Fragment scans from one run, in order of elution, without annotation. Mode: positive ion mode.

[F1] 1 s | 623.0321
(287.948 5.9); (289.944 9.2);
(331.955 11.4); (351.957 8.1);
(393.970 23.9); (413.975 19.3);
(415.974 15.8); (455.987 22.2);
(475.994 22.0); (477.988 41.1);
(540.006 95.9); (541.007 12.1);
(558.014 32.6); (623.032 100.0)

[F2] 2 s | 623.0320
(289.943 6.9); (331.953 13.2);
(351.959 9.3); (373.965 6.6);
(393.969 25.1); (413.975 16.7);
(415.973 13.9); (455.986 18.0);
(475.994 24.9); (477.988 40.5);
(540.005 100.0); (541.007 12.6);
(558.016 30.7); (623.033 92.9)

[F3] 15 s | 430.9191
(104.110 31.0); (158.966 12.4);
(169.988 10.8); (198.977 11.1);
(214.015 7.4); (221.021 100.0);
(226.950 8.4); (229.980 8.5);
(231.001 16.0); (236.995 49.0);
(280.091 59.2); (281.088 8.1);
(296.068 64.7); (297.061 6.6)

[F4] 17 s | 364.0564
(104.109 35.3); (135.005 6.4);
(162.052 5.4); (164.929 4.0);
(169.989 6.1); (176.070 4.5);
(184.981 7.0); (221.020 100.0);
(222.021 6.4); (229.979 5.0);
(236.995 26.4); (280.057 7.1);
(280.096 20.3); (296.066 22.3)

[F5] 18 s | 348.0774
(104.105 12.4); (135.000 3.3);
(146.980 2.6); (198.976 6.7);
(214.001 2.9); (221.018 100.0);
(222.021 5.6); (280.090 21.8);
(281.093 2.7)

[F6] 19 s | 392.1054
(104.106 10.5); (184.979 3.7);
(198.972 6.3); (221.018 100.0);
(222.022 6.6); (280.092 36.8)

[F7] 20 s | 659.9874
(104.109 28.5); (112.897 4.8);
(135.003 7.9); (150.973 5.6);
(221.017 50.2); (231.004 5.1);
(236.994 19.3); (246.977 4.9);
(258.109 6.0); (276.005 7.3);
(280.091 100.0); (296.064 59.8);
(297.069 6.0); (298.065 7.3)

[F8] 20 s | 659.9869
(104.107 28.9); (135.001 4.9);
(150.981 7.1); (185.961 4.9);
(214.945 4.9); (221.018 51.4);
(236.994 19.2); (260.021 7.7);
(280.005 5.2); (280.089 100.0);
(281.091 5.8); (296.064 39.6);
(297.064 6.5); (298.044 5.5)

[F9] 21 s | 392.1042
(104.073 2.2); (104.109 20.7);
(198.976 4.9); (220.949 2.5);
(221.018 100.0); (222.020 4.5);
(280.092 35.1); (281.096 3.3)

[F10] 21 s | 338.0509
(104.107 18.5); (112.045 3.5);
(134.996 8.9); (176.024 3.4);
(185.961 3.0); (192.019 4.1);
(198.967 3.2); (209.030 4.1);
(214.002 4.1); (221.019 100.0);
(222.027 8.0); (280.037 9.2);
(280.090 24.6); (320.120 3.3)

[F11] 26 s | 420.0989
(104.106 17.3); (176.066 5.9);
(184.977 9.6); (198.968 6.3);
(203.040 5.5); (220.943 5.5);
(221.018 100.0); (221.053 15.8);
(222.022 11.3); (242.098 6.3);
(280.091 40.9); (281.095 6.0);
(296.066 8.1); (321.136 9.0)

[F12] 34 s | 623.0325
(280.094 8.0); (331.949 13.6);
(351.961 11.5); (393.968 22.5);
(413.977 17.1); (415.973 17.9);
(455.985 17.7); (457.984 8.3);
(475.994 24.4); (477.986 45.9);
(540.006 100.0); (541.002 13.2);
(558.015 28.6); (623.031 95.9)

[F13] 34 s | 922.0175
(209.053 4.2); (221.015 12.7);
(225.989 4.2); (236.994 7.1);
(280.094 18.5); (296.030 5.4);
(296.062 23.6); (342.915 4.5);
(536.130 4.2); (595.162 5.3);
(922.012 100.0)

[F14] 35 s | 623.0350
(280.091 7.8); (331.952 10.6);
(351.965 10.9); (393.969 16.7);
(413.976 14.6); (415.971 14.8);
(455.988 21.9); (457.986 6.9);
(475.994 21.9); (477.989 40.3);
(540.006 88.1); (541.006 13.3);
(558.015 29.3); (623.032 100.0)

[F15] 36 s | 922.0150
(104.105 25.2); (198.086 4.2);
(221.018 13.7); (236.990 6.9);
(246.967 4.2); (280.094 33.0);
(281.102 5.5); (295.992 5.7);
(296.066 21.8); (298.076 4.2);
(536.047 4.0); (791.004 6.6);
(922.014 100.0)

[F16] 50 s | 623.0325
(289.945 6.3); (331.952 7.8);
(333.949 5.5); (351.961 7.5);
(393.969 21.1); (413.978 12.4);
(415.973 11.8); (455.986 17.0);
(475.993 20.7); (477.990 35.7);
(540.006 100.0); (541.011 11.5);
(558.016 34.7); (623.032 96.0)

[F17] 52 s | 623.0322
(289.944 7.7); (331.950 11.3);
(351.960 8.8); (393.971 19.3);
(413.978 14.4); (415.971 14.1);
(455.987 18.6); (457.984 6.9);
(475.993 24.5); (477.989 37.0);
(540.006 100.0); (541.010 12.4);
(558.016 30.9); (623.034 91.0)

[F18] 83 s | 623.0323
(290.927 6.4); (331.953 12.7);
(351.958 9.7); (393.971 22.8);
(413.977 17.0); (415.966 16.8);
(455.986 23.5); (457.982 8.6);
(475.991 22.8); (477.990 45.3);
(540.005 100.0); (541.012 12.4);
(558.015 32.9); (623.034 91.7)

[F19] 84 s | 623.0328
(289.942 6.6); (331.954 13.0);
(351.957 9.8); (393.969 24.4);
(413.976 18.4); (415.975 15.8);
(455.988 23.7); (457.984 7.0);
(475.994 25.1); (477.991 41.4);
(540.007 100.0); (541.012 11.4);
(558.016 34.2); (623.032 87.3)

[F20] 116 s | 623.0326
(289.942 7.2); (329.957 6.2);
(331.948 9.0); (351.954 6.4);
(393.972 23.3); (413.975 12.0);
(415.971 15.3); (455.989 19.9);
(475.993 24.4); (477.991 39.4);
(540.007 100.0); (541.010 12.5);
(558.015 33.4); (623.034 89.7)

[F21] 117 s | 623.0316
(289.941 7.2); (331.951 15.6);
(351.959 10.1); (393.971 25.8);
(413.977 14.5); (415.972 15.6);
(455.985 19.6); (457.981 7.2);
(475.991 25.2); (477.987 42.7);
(540.006 100.0); (541.009 11.4);
(558.016 35.4); (623.033 89.1)

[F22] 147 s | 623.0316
(269.935 5.7); (289.943 7.0);
(331.953 11.5); (351.961 10.5);
(393.968 24.4); (413.975 16.8);
(415.972 14.6); (455.986 21.4);
(475.991 24.4); (477.989 42.6);
(540.006 99.4); (541.009 12.8);
(558.017 31.2); (623.033 100.0)

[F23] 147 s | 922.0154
(301.074 20.9); (301.162 1.6);
(301.965 1.5); (302.077 4.6);
(304.060 1.5); (349.095 1.5);
(382.065 2.6); (677.988 4.1);
(789.997 1.5); (922.013 100.0)

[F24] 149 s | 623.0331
(289.940 6.4); (331.953 11.9);
(351.957 9.1); (393.971 22.2);
(413.975 13.3); (415.971 11.6);
(455.988 16.2); (457.980 6.2);
(475.994 21.5); (477.987 34.4);
(540.007 100.0); (541.009 11.9);
(558.016 30.9); (623.033 92.7)

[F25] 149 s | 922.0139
(253.046 1.9); (280.092 1.6);
(292.012 2.8); (301.068 18.7);
(301.146 1.5); (302.075 1.5);
(431.124 1.6); (772.186 1.7);
(789.976 3.8); (791.014 1.6);
(922.013 100.0)

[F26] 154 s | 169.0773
(115.056 18.0); (141.052 2.4);
(142.062 2.8); (169.076 100.0)

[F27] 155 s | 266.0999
(122.049 45.9); (130.049 90.6);
(141.098 42.4); (150.054 39.4);
(150.100 40.0); (152.065 41.2);
(167.009 61.2); (176.064 39.4);
(203.003 48.2); (206.120 61.8);
(222.082 46.5); (226.091 52.9);
(227.103 42.4); (253.130 100.0)

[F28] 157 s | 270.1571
(138.056 4.4); (166.057 3.6);
(170.065 2.9); (178.054 2.6);
(214.071 2.6); (214.102 3.5);
(226.086 4.6); (227.106 4.6);
(228.115 5.3); (229.120 2.9);
(254.125 3.1); (268.096 3.0);
(268.143 36.5); (270.159 100.0)

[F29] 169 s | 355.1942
(121.098 10.7); (132.079 8.8);
(136.111 23.4); (152.068 9.8);
(168.139 35.2); (175.089 18.6);
(180.065 8.6); (186.091 24.1);
(194.084 8.5); (196.136 14.9);
(212.101 17.5); (224.130 100.0);
(225.128 18.9); (355.199 9.7)

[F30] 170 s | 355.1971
(127.111 11.5); (132.079 53.5);
(136.115 14.1); (138.094 12.3);
(168.134 45.7); (175.088 22.3);
(180.073 15.8); (186.087 35.4);
(196.128 23.0); (212.105 41.0);
(224.126 100.0); (225.132 20.8);
(309.139 12.8); (355.198 11.5)

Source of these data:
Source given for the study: animalia
Acquired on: maXis
Preparation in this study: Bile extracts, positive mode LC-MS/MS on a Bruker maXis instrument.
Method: positive mode LC-MS/MS, maXis
Material: bile
Dataset: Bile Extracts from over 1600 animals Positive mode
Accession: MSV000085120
